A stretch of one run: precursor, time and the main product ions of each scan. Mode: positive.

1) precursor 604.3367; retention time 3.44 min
604.3366, 100.0; 602.3638, 15.6; 89.0600, 14.3; 601.8553, 13.4; 133.0860, 10.1
337.1066, 8.9; 289.1083, 7.4; 593.8427, 6.8; 365.1366, 6.2; 144.0768, 5.8

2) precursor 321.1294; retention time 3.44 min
321.1267, 100.0; 123.0388, 7.6; 306.0977, 6.5; 229.1353, 6.1; 148.0814, 5.8
305.2362, 5.6; 319.1494, 5.5; 84.9634, 5.2; 301.1444, 5.2; 161.0691, 5.0

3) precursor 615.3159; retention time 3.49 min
615.3105, 100.0; 613.2994, 83.0; 365.1455, 72.1; 490.2267, 25.8; 491.2349, 20.8
133.0867, 19.5; 366.1444, 19.0; 325.1515, 15.6; 89.0610, 14.2; 177.1093, 13.5

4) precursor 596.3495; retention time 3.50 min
344.1719, 100.0; 593.3326, 96.5; 343.1653, 62.4; 345.1761, 43.4; 594.3358, 41.9
285.1593, 17.2; 470.2645, 16.7; 468.2498, 14.4; 469.2548, 12.7; 596.3521, 11.3

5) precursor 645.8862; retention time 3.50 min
645.8892, 100.0; 133.0849, 81.2; 337.1100, 77.8; 637.8723, 49.8; 276.1552, 39.6
181.0504, 30.9; 211.1255, 26.1; 337.0692, 26.1; 316.1139, 25.6; 343.1616, 25.1

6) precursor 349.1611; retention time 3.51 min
349.1650, 100.0; 257.1284, 41.5; 303.1291, 33.1; 285.1211, 22.5; 241.0950, 21.3
347.1541, 18.2; 149.0610, 17.0; 243.1118, 16.1; 163.0751, 14.9; 302.1152, 12.2

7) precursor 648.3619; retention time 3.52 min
337.1050, 100.0; 648.3641, 44.7; 338.1078, 23.7; 645.8868, 12.6; 133.0855, 8.5
646.3969, 7.1; 637.3682, 6.7; 87.0444, 6.0; 337.1527, 4.6; 645.3538, 4.4

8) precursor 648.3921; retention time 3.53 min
337.1029, 100.0; 338.1043, 16.7; 89.0587, 15.5; 177.1103, 11.3; 133.0863, 6.5
149.0576, 6.4; 301.1494, 5.7; 303.1282, 5.1; 87.0434, 4.7; 309.2019, 4.6

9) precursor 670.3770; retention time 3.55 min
670.3705, 100.0; 133.0874, 41.9; 667.8988, 26.7; 668.3589, 19.7; 177.1145, 13.1
353.1956, 12.3; 613.2972, 12.3; 441.1754, 10.4; 491.2583, 9.9; 210.1168, 9.6

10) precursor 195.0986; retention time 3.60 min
195.1020, 100.0; 190.9630, 12.6; 175.8383, 9.4; 173.0310, 7.8; 189.0248, 6.7
105.0317, 6.5; 153.0896, 6.3; 176.0789, 6.1; 179.0441, 6.1; 170.9581, 5.4

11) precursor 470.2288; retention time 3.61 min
345.1440, 100.0; 470.2278, 47.8; 346.1480, 25.9; 468.3002, 8.5; 180.1033, 7.0
317.1492, 6.0; 261.1049, 5.7; 375.1324, 5.2; 468.1809, 4.6; 467.2875, 4.4

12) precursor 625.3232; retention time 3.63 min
307.1639, 100.0; 319.1618, 52.1; 194.0813, 50.8; 308.1650, 30.6; 148.0748, 29.9
299.1363, 24.9; 623.3585, 22.9; 166.0861, 21.6; 209.0793, 20.9; 607.3178, 20.9

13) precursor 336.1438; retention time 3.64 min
164.0693, 100.0; 208.1005, 99.4; 336.1465, 67.3; 138.0909, 51.3; 165.0752, 26.3
181.1337, 20.2; 319.1521, 18.6; 334.0910, 16.7; 302.1460, 16.0; 212.0837, 14.4

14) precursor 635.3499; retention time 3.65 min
387.1901, 100.0; 511.2693, 46.5; 301.1553, 32.9; 589.3048, 32.3; 465.2139, 30.9
510.2604, 30.9; 358.1507, 30.4; 468.2470, 24.2; 466.2377, 20.1; 590.3079, 19.8

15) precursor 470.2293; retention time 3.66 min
345.1427, 100.0; 470.2289, 51.9; 346.1513, 21.1; 233.0795, 7.3; 299.1389, 5.9
467.2458, 4.8; 166.0468, 4.3; 213.1076, 4.3; 467.2810, 4.2; 309.1286, 3.5

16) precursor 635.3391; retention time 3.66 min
387.1917, 100.0; 635.3481, 48.8; 358.1492, 45.5; 466.2365, 40.7; 388.1975, 29.9
465.2264, 27.9; 591.3233, 27.5; 299.1414, 26.0; 467.2437, 25.4; 510.2641, 23.4

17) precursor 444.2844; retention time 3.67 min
233.0786, 100.0; 142.0229, 18.0; 442.2884, 13.8; 125.0838, 12.4; 444.2838, 12.2
356.0649, 11.5; 297.0840, 9.0; 337.0869, 8.8; 203.0646, 8.5; 307.0955, 8.3

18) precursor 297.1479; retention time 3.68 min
297.1515, 100.0; 279.1360, 67.1; 237.0944, 32.9; 295.1949, 16.6; 223.0755, 16.1
99.0786, 12.6; 277.2288, 11.9; 209.1138, 11.4; 219.0787, 11.0; 194.0706, 10.7

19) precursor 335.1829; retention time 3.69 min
335.1823, 100.0; 333.0942, 6.6; 333.1636, 4.0; 149.0576, 3.1; 233.0774, 2.2
267.0529, 2.2; 216.1323, 2.1; 295.0510, 2.0; 265.1155, 1.8; 136.0929, 1.7

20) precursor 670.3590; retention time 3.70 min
670.3624, 100.0; 422.2100, 79.4; 423.2096, 23.4; 363.1906, 9.0; 668.3351, 7.9
304.1821, 7.4; 257.1300, 7.0; 546.2733, 6.1; 352.2224, 5.9; 424.2062, 5.7

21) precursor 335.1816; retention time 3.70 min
335.1831, 100.0; 149.0628, 7.9; 333.0977, 7.8; 333.1765, 5.8; 303.1349, 3.4
197.0056, 1.9; 291.1337, 1.8; 125.0841, 1.7; 119.0918, 1.6; 150.0629, 1.6

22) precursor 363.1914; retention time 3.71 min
299.1377, 100.0; 317.1468, 47.9; 257.1286, 42.1; 345.1889, 24.0; 361.2039, 22.9
181.1038, 20.7; 258.1296, 19.0; 319.1574, 18.7; 163.0766, 16.8; 229.1360, 16.8

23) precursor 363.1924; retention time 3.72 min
257.1299, 100.0; 363.1962, 68.7; 229.1356, 62.0; 317.1473, 58.6; 345.1852, 51.4
299.1456, 36.9; 201.1031, 29.6; 165.1287, 24.6; 165.0888, 21.8; 181.1076, 21.2

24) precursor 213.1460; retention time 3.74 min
213.1453, 100.0; 150.0631, 63.3; 176.1512, 29.6; 149.0579, 29.3; 135.1157, 22.0
99.0450, 20.1; 136.1207, 19.0; 130.0850, 13.9; 126.0445, 11.1; 187.0443, 11.1

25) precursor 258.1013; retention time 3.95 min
258.1006, 100.0; 215.0227, 40.4; 197.0836, 24.6; 197.0116, 23.4; 105.0335, 17.4
163.0751, 15.8; 164.0781, 15.3; 179.0002, 13.1; 206.0901, 12.0; 191.0573, 5.4

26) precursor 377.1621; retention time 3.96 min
258.1009, 100.0; 197.0118, 10.2; 215.0225, 9.8; 295.0848, 7.6; 259.1037, 5.6
179.0018, 5.2; 197.0843, 4.9; 160.9907, 3.6; 313.0961, 3.5; 260.0984, 2.0

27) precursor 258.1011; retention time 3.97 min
258.1012, 100.0; 215.0223, 63.6; 197.0113, 52.9; 105.0335, 25.2; 179.0009, 23.7
163.0734, 18.2; 164.0772, 16.3; 197.0836, 15.5; 206.0891, 13.8; 160.9917, 8.8

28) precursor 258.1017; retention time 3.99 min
258.1021, 100.0; 163.0762, 38.7; 215.0214, 28.4; 105.0335, 22.5; 197.0128, 20.4
164.0798, 20.2; 206.0872, 17.8; 197.0831, 15.4; 179.0025, 12.1; 209.0608, 9.9

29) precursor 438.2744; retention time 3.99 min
314.1999, 100.0; 438.2779, 78.5; 257.1284, 60.3; 315.2054, 28.7; 314.1467, 14.2
313.1931, 10.7; 258.1331, 8.3; 375.1976, 8.1; 342.1646, 8.0; 435.2475, 7.4

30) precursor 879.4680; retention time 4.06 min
879.4662, 100.0; 631.3116, 70.2; 508.2466, 38.7; 507.2370, 34.1; 632.3203, 27.1
633.3260, 24.7; 506.2238, 16.0; 434.2068, 14.6; 390.2144, 10.0; 343.1692, 9.9

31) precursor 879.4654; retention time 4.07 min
879.4635, 100.0; 631.3125, 82.0; 632.3134, 31.4; 507.2389, 27.0; 508.2493, 21.7
434.2093, 17.6; 633.3195, 16.2; 506.2292, 14.4; 509.2439, 14.0; 448.2267, 11.9

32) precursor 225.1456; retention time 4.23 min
225.1457, 100.0; 139.1085, 11.3; 149.0609, 10.7; 116.0362, 9.9; 168.1129, 9.6
105.0324, 9.3; 183.9522, 9.0; 165.1264, 7.5; 109.1000, 7.2; 162.0735, 7.2

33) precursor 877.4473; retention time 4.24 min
629.2983, 100.0; 877.4539, 96.9; 630.3016, 41.0; 755.3907, 21.1; 269.1323, 19.4
513.2826, 14.9; 512.2831, 14.6; 496.2638, 13.7; 511.2712, 13.7; 348.2131, 12.7

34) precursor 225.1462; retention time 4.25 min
225.1461, 100.0; 167.1005, 14.5; 103.0230, 8.1; 193.0997, 7.8; 107.0866, 7.6
223.0798, 6.9; 211.1053, 6.6; 182.1946, 5.9; 205.0756, 5.6; 144.1028, 5.4

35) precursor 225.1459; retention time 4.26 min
225.1472, 100.0; 193.0963, 15.8; 207.0387, 12.5; 208.0327, 12.5; 183.0967, 11.0
209.1530, 10.5; 108.0340, 10.3; 151.0694, 9.3; 128.0326, 9.0; 167.0907, 8.8

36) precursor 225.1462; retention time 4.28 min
225.1459, 100.0; 90.9784, 5.8; 105.0337, 5.2; 163.0736, 5.0; 185.0518, 4.9
153.0662, 4.6; 207.0123, 4.5; 172.9458, 4.3; 203.0201, 4.3; 207.1409, 4.3

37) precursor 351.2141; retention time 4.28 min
351.2117, 100.0; 349.1969, 14.7; 151.0936, 9.5; 304.1732, 7.1; 306.1335, 7.1
321.1747, 6.5; 349.1582, 6.5; 201.0897, 6.2; 252.0854, 6.0; 146.9596, 5.6

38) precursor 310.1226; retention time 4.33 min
166.9554, 100.0; 100.0219, 50.0; 116.0154, 38.0; 118.0313, 25.6; 184.9676, 21.7
310.1215, 18.5; 275.1997, 15.7; 223.0123, 15.5; 254.0602, 15.0; 197.9975, 13.1

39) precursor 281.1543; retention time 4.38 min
211.0762, 100.0; 199.0737, 52.2; 197.0619, 41.2; 85.1041, 28.0; 165.0690, 26.4
208.0883, 25.3; 225.0947, 20.3; 279.1453, 19.2; 273.0927, 18.1; 207.0771, 17.6

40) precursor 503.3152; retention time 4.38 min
503.3201, 100.0; 261.1106, 31.7; 233.0760, 28.9; 262.1230, 15.7; 117.0766, 13.5
160.0770, 13.5; 237.0980, 13.0; 161.1310, 12.2; 341.2118, 12.0; 462.1931, 10.5

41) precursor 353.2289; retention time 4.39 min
353.2287, 100.0; 351.2147, 84.7; 311.0589, 14.0; 238.1823, 9.9; 336.2136, 8.6
303.1346, 8.1; 249.1069, 7.2; 233.1588, 7.0; 155.1226, 6.8; 195.0370, 6.8

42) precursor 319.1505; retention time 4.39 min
319.1542, 100.0; 121.0948, 13.2; 149.0604, 10.1; 317.2018, 9.1; 261.1196, 8.1
105.0366, 7.9; 151.0649, 7.9; 196.0742, 6.7; 272.0200, 6.3; 159.0919, 5.9

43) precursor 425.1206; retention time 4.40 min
425.1241, 100.0; 163.0746, 11.8; 423.2861, 10.9; 423.1385, 9.4; 159.1198, 8.3
233.0781, 8.3; 215.0241, 7.4; 337.0874, 6.1; 152.9843, 5.4; 189.0140, 5.4

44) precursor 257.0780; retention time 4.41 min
257.0785, 100.0; 163.0752, 25.5; 105.0327, 17.1; 224.0705, 11.9; 185.0960, 9.8
239.1023, 9.5; 196.1237, 9.2; 225.1509, 9.2; 193.1612, 8.9; 203.0501, 8.7

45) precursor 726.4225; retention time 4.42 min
478.2699, 100.0; 726.4200, 60.3; 479.2761, 31.3; 604.3524, 7.1; 478.2184, 5.6
129.0647, 5.4; 302.1786, 5.4; 360.2340, 5.3; 197.0152, 4.9; 602.3444, 4.7

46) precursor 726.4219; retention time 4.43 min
478.2691, 100.0; 726.4260, 85.6; 479.2744, 34.4; 346.2320, 11.1; 418.2388, 9.4
405.2415, 8.8; 480.2838, 8.5; 602.3438, 7.8; 252.1174, 7.0; 453.2584, 6.9

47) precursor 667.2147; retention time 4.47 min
353.0985, 100.0; 337.1044, 54.6; 354.1055, 28.5; 338.1105, 7.3; 355.0934, 4.9
395.1228, 4.3; 338.0670, 3.8; 506.7753, 3.6; 267.1382, 3.4; 615.2639, 3.3

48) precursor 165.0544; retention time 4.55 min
165.0531, 100.0; 121.0282, 40.2; 95.0645, 12.3; 147.0785, 11.0; 149.0685, 10.4
105.0316, 8.9; 163.0707, 8.3; 160.0296, 7.7; 152.0788, 6.4; 161.0056, 5.8

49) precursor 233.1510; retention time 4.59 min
233.1507, 100.0; 81.0726, 8.1; 192.0893, 7.9; 170.0418, 7.6; 227.0786, 7.2
215.0186, 6.9; 197.0206, 5.6; 146.0163, 4.9; 107.9297, 4.6; 216.1830, 4.6

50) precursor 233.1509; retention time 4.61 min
233.1509, 100.0; 209.0663, 26.9; 212.0335, 19.9; 220.0533, 17.0; 112.9921, 15.8
214.8653, 15.8; 165.0677, 15.2; 187.1404, 14.0; 179.0017, 12.3; 121.0282, 9.9

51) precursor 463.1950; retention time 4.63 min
463.1933, 100.0; 347.1126, 11.3; 447.3015, 4.0; 461.3122, 3.6; 460.2567, 3.0
348.1117, 2.9; 233.0762, 2.6; 209.1038, 2.3; 460.9427, 2.3; 461.2307, 2.3

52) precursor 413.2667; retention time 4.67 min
413.2650, 100.0; 411.1319, 31.9; 365.2801, 11.5; 369.3406, 9.8; 411.2685, 9.6
277.1031, 9.2; 248.2153, 9.0; 290.1707, 8.8; 399.2427, 8.8; 191.9847, 8.3

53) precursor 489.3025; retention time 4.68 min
489.3053, 100.0; 487.2888, 16.8; 344.1450, 15.5; 269.1338, 15.2; 487.2466, 12.5
177.0903, 11.9; 251.1603, 11.6; 171.1035, 10.9; 232.1376, 10.9; 183.1127, 10.6

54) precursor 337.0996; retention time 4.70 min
337.1033, 100.0; 335.2199, 13.8; 269.1344, 7.9; 335.1736, 2.1; 270.1445, 1.1
173.1442, 0.8; 273.1342, 0.8; 219.0229, 0.8; 264.3112, 0.7; 304.7261, 0.7

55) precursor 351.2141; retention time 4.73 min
351.2128, 100.0; 112.0296, 9.7; 349.1967, 8.5; 184.0942, 6.9; 89.1047, 5.9
349.1155, 5.6; 293.1418, 5.4; 267.1103, 5.3; 145.0891, 5.1; 231.1608, 5.1

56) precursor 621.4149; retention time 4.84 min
621.4185, 100.0; 307.0954, 80.0; 337.1039, 12.7; 307.1894, 9.2; 387.2375, 7.0
431.2384, 6.8; 357.2794, 6.6; 305.1714, 6.1; 619.3053, 5.8; 539.2949, 5.5

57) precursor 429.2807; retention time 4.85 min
429.2837, 100.0; 81.0699, 10.9; 387.2306, 10.9; 157.0989, 10.4; 427.2419, 10.2
411.2842, 9.6; 77.9107, 9.1; 297.1370, 8.2; 280.0430, 8.0; 378.6966, 8.0

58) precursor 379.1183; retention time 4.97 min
379.1158, 100.0; 359.2822, 6.0; 377.2721, 5.9; 344.1643, 4.9; 346.0302, 4.6
297.1415, 4.5; 292.1455, 4.3; 234.9912, 3.9; 205.0770, 3.8; 328.1359, 3.8

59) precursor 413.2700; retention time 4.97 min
413.2672, 100.0; 411.2523, 25.2; 411.3622, 1.3; 411.1762, 1.2; 151.0709, 1.1
81.0347, 1.0; 143.0842, 1.0; 376.6814, 1.0; 107.0892, 0.9; 240.1474, 0.9

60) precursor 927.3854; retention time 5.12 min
927.3840, 100.0; 867.3600, 24.8; 923.0113, 24.0; 868.3593, 8.6; 365.2101, 8.0
807.3292, 7.6; 247.1495, 7.1; 179.0843, 6.7; 747.3157, 6.6; 567.2517, 6.3

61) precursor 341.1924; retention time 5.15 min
341.1933, 100.0; 163.0769, 32.0; 257.1104, 4.5; 339.1131, 4.3; 105.0267, 3.8
125.0902, 3.6; 285.1317, 3.1; 97.1052, 2.9; 325.2730, 2.7; 93.0564, 2.5

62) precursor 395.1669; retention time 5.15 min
395.1630, 100.0; 335.1433, 14.4; 393.2645, 12.7; 393.2191, 9.2; 369.2013, 7.0
219.0597, 6.8; 230.1679, 6.4; 279.1038, 6.0; 315.2325, 6.0; 155.0704, 5.7

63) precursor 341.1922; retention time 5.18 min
341.1917, 100.0; 163.0758, 51.0; 339.1080, 36.4; 339.2498, 14.2; 290.8598, 7.1
285.1275, 6.5; 105.0330, 6.3; 195.1733, 6.3; 279.2212, 6.1; 269.1345, 5.9

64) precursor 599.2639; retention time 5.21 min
599.2649, 100.0; 311.1247, 78.9; 597.3233, 26.0; 142.9342, 20.3; 312.1314, 19.5
595.3251, 17.9; 208.1384, 14.1; 597.3821, 11.4; 282.7235, 11.1; 363.1254, 11.1

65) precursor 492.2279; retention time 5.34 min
334.0972, 100.0; 149.0594, 20.8; 105.0343, 11.5; 335.0984, 10.6; 475.1044, 10.0
197.0112, 7.8; 178.9997, 4.3; 371.0786, 3.8; 215.0230, 3.5; 150.0631, 3.3

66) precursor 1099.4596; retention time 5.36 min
1099.4589, 100.0; 1039.4475, 12.0; 979.4081, 6.2; 980.4184, 6.0; 919.3867, 5.5
167.0888, 4.4; 859.3943, 4.2; 477.2670, 4.2; 181.1015, 4.0; 1041.4508, 4.0

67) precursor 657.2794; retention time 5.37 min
337.1039, 100.0; 338.1078, 97.9; 339.1103, 70.3; 340.1143, 45.2; 343.1577, 28.7
339.1852, 10.6; 340.1800, 10.1; 340.2551, 6.2; 341.1111, 5.5; 149.0616, 5.2

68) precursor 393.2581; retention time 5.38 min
393.2636, 100.0; 337.1091, 22.7; 337.0799, 11.4; 224.1179, 11.1; 215.0269, 9.3
345.1380, 9.0; 272.0683, 8.8; 390.3302, 8.3; 216.9809, 8.0; 391.1431, 7.8

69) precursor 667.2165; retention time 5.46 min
337.1060, 100.0; 338.1078, 25.0; 353.0995, 15.5; 339.2508, 14.8; 373.2294, 12.1
233.0797, 7.1; 339.1082, 6.8; 355.2138, 6.2; 354.1004, 5.9; 391.2376, 3.0

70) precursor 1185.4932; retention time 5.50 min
1185.4926, 100.0; 1125.4612, 11.9; 1126.4845, 8.8; 1065.4489, 8.6; 1066.4465, 7.2
1006.4366, 5.7; 945.3956, 5.3; 825.3604, 4.7; 1127.4658, 4.6; 167.0816, 4.5

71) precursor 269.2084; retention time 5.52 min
269.2089, 100.0; 246.9154, 7.5; 173.1057, 6.6; 235.9942, 5.9; 155.0108, 5.4
193.0060, 5.1; 227.2588, 5.1; 234.1883, 4.9; 215.0587, 4.2; 175.1445, 4.0

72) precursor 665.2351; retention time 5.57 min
351.1207, 100.0; 337.1034, 46.0; 352.1206, 22.7; 338.1066, 9.2; 353.1257, 3.9
337.0623, 2.3; 351.1861, 1.7; 349.8058, 1.6; 621.8997, 1.4; 210.1215, 1.3

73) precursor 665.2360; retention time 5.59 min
351.1204, 100.0; 337.1048, 75.7; 352.1246, 22.9; 338.1086, 13.0; 353.1269, 3.3
663.4219, 3.0; 335.1234, 2.2; 339.0980, 2.1; 663.3277, 1.8; 338.0727, 1.6

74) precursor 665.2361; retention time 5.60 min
351.1192, 100.0; 337.1052, 70.5; 352.1214, 20.2; 338.1082, 15.2; 663.4283, 4.4
335.1256, 3.2; 339.1078, 2.3; 353.1217, 2.2; 281.1418, 1.8; 349.2037, 1.2

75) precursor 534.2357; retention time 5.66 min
149.0595, 100.0; 307.1175, 25.8; 193.0869, 13.3; 531.3683, 12.7; 150.0619, 9.6
351.1363, 7.9; 113.0585, 6.1; 308.1172, 5.8; 105.0335, 5.0; 532.3726, 4.9

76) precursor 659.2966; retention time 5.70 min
345.1786, 100.0; 337.1073, 20.3; 346.1771, 15.1; 289.1109, 5.2; 345.1290, 4.8
363.1410, 3.8; 168.1114, 3.2; 230.0448, 3.1; 627.7565, 2.8; 585.0316, 2.8

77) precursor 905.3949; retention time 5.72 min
905.3931, 100.0; 209.1322, 22.4; 845.3622, 13.6; 665.3062, 13.2; 337.1056, 10.7
175.0508, 10.5; 903.4996, 8.9; 277.1788, 8.2; 348.1857, 8.2; 486.8051, 8.2

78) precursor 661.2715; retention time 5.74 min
347.1591, 100.0; 337.1040, 53.9; 348.1592, 20.3; 345.1773, 13.0; 338.1051, 9.1
349.1661, 7.4; 146.0967, 6.8; 235.0322, 6.6; 315.1074, 6.6; 657.3591, 6.6

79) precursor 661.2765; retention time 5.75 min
347.1596, 100.0; 337.1024, 52.2; 345.1883, 19.7; 348.1638, 18.6; 338.1063, 18.4
291.1013, 17.3; 659.4632, 13.6; 235.0345, 11.9; 365.1340, 11.4; 366.1507, 10.2

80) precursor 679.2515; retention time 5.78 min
337.1044, 100.0; 365.1344, 58.2; 338.1079, 19.5; 366.1392, 11.6; 337.1949, 4.6
677.3333, 2.8; 335.1874, 2.1; 367.1435, 1.8; 339.1069, 1.6; 338.1993, 1.6

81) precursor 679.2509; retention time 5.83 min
337.1049, 100.0; 365.1367, 61.9; 338.1081, 20.8; 366.1407, 9.5; 676.4015, 7.1
676.9075, 5.4; 339.1102, 2.3; 367.1397, 1.6; 677.4055, 1.2; 677.4291, 1.2

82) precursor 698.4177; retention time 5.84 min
698.4204, 100.0; 695.9380, 32.9; 696.4366, 22.7; 353.0793, 19.0; 133.0828, 18.2
365.1333, 16.6; 638.3873, 14.2; 382.1111, 13.9; 321.2458, 13.6; 163.0749, 13.4

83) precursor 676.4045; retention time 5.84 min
337.1046, 100.0; 365.1341, 60.5; 338.1062, 12.2; 676.4034, 10.1; 366.1376, 8.1
333.2080, 2.2; 339.1068, 2.1; 673.9221, 1.9; 324.2387, 1.6; 334.2035, 1.5

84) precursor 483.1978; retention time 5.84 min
483.1967, 100.0; 481.2201, 38.6; 480.3065, 12.4; 339.2763, 11.6; 481.3283, 9.1
481.2953, 8.6; 273.1070, 7.6; 480.2056, 7.3; 365.1451, 6.8; 105.0357, 6.1

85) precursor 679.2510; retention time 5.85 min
337.1043, 100.0; 365.1351, 61.3; 338.1074, 17.0; 366.1399, 10.7; 676.9009, 4.6
676.3994, 2.9; 339.1124, 1.9; 335.2238, 1.4; 677.3939, 1.4; 367.1417, 1.3

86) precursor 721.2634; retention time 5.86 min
365.1350, 100.0; 379.1152, 47.4; 163.0745, 23.0; 380.1205, 19.1; 366.1402, 18.3
367.1408, 3.8; 381.1092, 2.9; 717.4207, 2.7; 164.0795, 2.6; 639.3602, 2.4

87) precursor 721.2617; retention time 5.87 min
365.1360, 100.0; 379.1143, 27.9; 366.1416, 26.0; 163.0749, 13.6; 380.1154, 9.0
381.1154, 6.8; 455.3051, 3.8; 367.1312, 3.1; 409.2115, 2.9; 718.4563, 2.9

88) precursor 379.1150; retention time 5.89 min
163.0735, 100.0; 379.1190, 84.2; 105.0340, 28.3; 193.0757, 6.8; 159.1168, 6.6
377.2357, 6.4; 342.2164, 6.2; 111.0461, 5.9; 287.1154, 5.9; 106.0355, 5.7

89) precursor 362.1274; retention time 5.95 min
163.0751, 100.0; 105.0333, 24.3; 164.0784, 13.8; 362.1287, 8.2; 215.0215, 2.6
106.0367, 2.2; 301.1100, 1.9; 165.0810, 1.5; 243.1000, 1.2; 197.0121, 1.1

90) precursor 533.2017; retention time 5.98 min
362.1287, 100.0; 163.0752, 22.4; 105.0334, 10.9; 503.1387, 9.7; 363.1308, 9.1
399.1115, 6.6; 215.0245, 4.1; 301.1096, 3.5; 521.1507, 3.1; 381.1008, 2.6

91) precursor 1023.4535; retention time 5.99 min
365.1364, 100.0; 681.3068, 27.4; 366.1402, 19.8; 339.1574, 15.9; 682.3065, 10.0
367.1415, 3.0; 142.9404, 2.9; 677.2917, 2.8; 340.1608, 2.4; 679.2790, 2.2

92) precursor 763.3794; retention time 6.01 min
421.2330, 100.0; 365.1350, 35.2; 422.2367, 19.2; 366.1358, 10.7; 163.0760, 8.1
321.1439, 6.7; 419.1769, 5.6; 221.0588, 4.3; 420.1843, 3.4; 427.0992, 3.2

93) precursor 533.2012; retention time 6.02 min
362.1275, 100.0; 163.0747, 15.3; 503.1385, 13.7; 363.1306, 12.7; 105.0331, 11.1
521.1482, 8.3; 399.1106, 7.8; 504.1395, 5.0; 364.1270, 4.9; 301.1086, 4.8

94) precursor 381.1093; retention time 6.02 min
381.1087, 100.0; 206.2092, 8.8; 215.0254, 8.0; 379.1976, 8.0; 81.0710, 7.0
365.1280, 6.7; 328.0584, 6.4; 362.2796, 6.4; 106.0317, 5.9; 366.3038, 5.9

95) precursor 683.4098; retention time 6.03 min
683.4053, 100.0; 365.1355, 93.2; 366.1384, 65.3; 681.7534, 23.0; 338.1053, 20.3
133.0854, 18.9; 367.1370, 17.3; 337.1029, 16.8; 89.0604, 14.7; 343.2223, 13.0

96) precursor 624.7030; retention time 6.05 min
624.7014, 100.0; 365.1364, 76.7; 623.0434, 16.5; 89.0593, 14.9; 366.1384, 10.0
177.1124, 9.7; 133.0852, 9.1; 210.1162, 5.1; 407.2081, 4.8; 622.6936, 4.3

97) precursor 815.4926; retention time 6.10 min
815.4897, 100.0; 813.5146, 23.4; 813.0107, 22.8; 133.0856, 4.5; 89.0607, 3.9
772.4422, 2.5; 291.2328, 2.3; 247.2068, 2.1; 177.1110, 2.1; 144.0779, 2.0

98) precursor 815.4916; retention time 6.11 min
815.4905, 100.0; 813.0109, 22.6; 813.5143, 21.1; 133.0857, 4.9; 89.0612, 3.3
247.2043, 2.2; 177.1143, 2.1; 451.2307, 1.9; 291.2324, 1.9; 144.0780, 1.6

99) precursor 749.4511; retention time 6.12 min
749.4494, 100.0; 746.9711, 27.5; 747.4733, 22.9; 133.0855, 4.8; 89.0600, 4.1
177.1117, 3.8; 221.1374, 2.8; 738.4565, 2.6; 291.2321, 2.0; 738.9604, 1.9

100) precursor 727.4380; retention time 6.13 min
727.4373, 100.0; 724.9597, 27.4; 725.4606, 21.0; 133.0860, 4.7; 177.1115, 3.4
89.0596, 3.2; 716.4470, 2.5; 221.1395, 2.5; 716.9474, 1.6; 291.2322, 1.5

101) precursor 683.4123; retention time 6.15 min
683.4113, 100.0; 680.9333, 22.0; 681.4350, 16.9; 133.0856, 3.8; 89.0597, 3.4
177.1122, 3.3; 672.4200, 2.9; 221.1382, 2.1; 672.9243, 2.0; 291.2326, 1.6

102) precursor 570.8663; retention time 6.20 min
570.8659, 100.0; 568.2220, 51.0; 562.3527, 45.9; 133.0858, 38.8; 177.1122, 35.4
89.0598, 31.5; 562.8546, 25.7; 291.2324, 17.1; 567.2233, 16.4; 499.2819, 15.7

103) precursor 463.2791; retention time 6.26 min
463.2784, 100.0; 419.2497, 9.3; 133.0851, 4.7; 461.2840, 4.2; 177.1111, 3.8
85.1005, 2.8; 95.0474, 2.5; 121.0673, 2.4; 254.1511, 2.3; 452.2889, 2.3

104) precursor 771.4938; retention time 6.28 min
771.4876, 100.0; 397.2686, 3.7; 768.9891, 1.6; 734.9428, 1.6; 769.3680, 1.5
767.5298, 1.5; 337.1039, 1.4; 398.2793, 1.2; 133.0847, 1.2; 685.3750, 1.1

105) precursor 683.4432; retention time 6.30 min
385.1759, 100.0; 680.9326, 28.0; 365.1373, 23.9; 597.3271, 23.7; 681.4163, 22.8
337.1046, 21.8; 386.1877, 19.7; 366.1389, 19.2; 680.4775, 19.2; 171.0628, 18.8

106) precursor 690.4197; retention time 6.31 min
690.4199, 100.0; 688.4393, 18.6; 687.9390, 14.3; 379.1529, 10.5; 221.1381, 5.9
375.2514, 3.8; 89.0588, 3.1; 133.0852, 3.1; 177.1111, 3.1; 495.2515, 2.9

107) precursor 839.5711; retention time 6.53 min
839.5703, 100.0; 835.6210, 1.8; 836.6262, 1.5; 89.0607, 0.6

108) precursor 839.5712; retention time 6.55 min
839.5706, 100.0; 835.6233, 2.0; 501.2545, 1.2; 836.6179, 1.1; 133.0850, 0.7

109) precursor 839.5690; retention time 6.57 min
839.5707, 100.0; 835.6206, 1.9; 836.6161, 1.3; 501.2599, 0.9; 133.0840, 0.5

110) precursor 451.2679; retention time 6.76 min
451.2686, 100.0; 449.2535, 6.3; 351.7020, 3.8; 247.1734, 2.9; 89.0594, 2.6
351.1920, 2.4; 395.1951, 1.9; 229.1666, 1.9; 449.1940, 1.7; 440.2078, 1.6

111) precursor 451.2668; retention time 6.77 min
451.2650, 100.0; 395.2015, 2.9; 449.2540, 2.7; 436.3648, 2.6; 133.0810, 2.5
317.1997, 2.5; 431.3641, 1.7; 124.0539, 1.7; 103.0763, 1.6; 432.3417, 1.6

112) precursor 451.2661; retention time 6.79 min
451.2674, 100.0; 395.2075, 5.5; 449.2209, 4.1; 133.0696, 3.4; 351.1595, 2.8
177.0523, 2.7; 111.1152, 2.2; 183.2123, 2.2; 239.0949, 2.2; 144.0707, 2.1

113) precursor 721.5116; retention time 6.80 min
721.5097, 100.0; 367.1892, 5.9; 365.1369, 5.4; 719.5084, 4.8; 337.1064, 3.2
89.0581, 2.9; 355.2777, 2.9; 366.1416, 2.8; 355.1741, 2.3; 718.5524, 2.1

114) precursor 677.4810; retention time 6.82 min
677.4809, 100.0; 365.1362, 19.8; 337.1049, 10.6; 366.1389, 5.3; 325.2036, 2.4
675.4615, 2.3; 619.4374, 1.9; 89.0602, 1.7; 367.1403, 1.5; 675.4220, 1.5

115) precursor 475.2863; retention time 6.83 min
215.0176, 100.0; 271.0795, 99.2; 141.0163, 96.5; 169.0129, 83.2; 187.0227, 76.7
159.0288, 51.8; 123.0067, 51.6; 299.1462, 44.9; 243.0852, 23.3; 401.2181, 17.8

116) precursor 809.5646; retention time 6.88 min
809.5609, 100.0; 497.2764, 3.0; 367.1997, 3.0; 184.0757, 2.3; 806.5309, 2.2
177.1149, 2.0; 806.6162, 1.7; 85.0964, 1.6; 802.2884, 1.6; 672.4217, 1.5

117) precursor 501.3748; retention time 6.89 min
501.3769, 100.0; 499.3773, 33.2; 499.3108, 4.7; 175.1292, 2.0; 273.1819, 1.6
498.3032, 1.5; 133.0829, 1.5; 215.0873, 1.4; 499.4741, 1.4; 441.3099, 1.3

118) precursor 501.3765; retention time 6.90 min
501.3760, 100.0; 499.3751, 15.5; 499.3173, 2.9; 498.2700, 1.4; 115.0787, 1.4
395.2320, 1.0; 276.1523, 0.8; 354.1511, 0.8; 226.9535, 0.8; 344.8302, 0.8

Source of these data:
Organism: Homo sapiens
Instrument: maXis
Material: feces
Data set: Danone fermentation study
Tags: fecal, fermentation, fermented foods
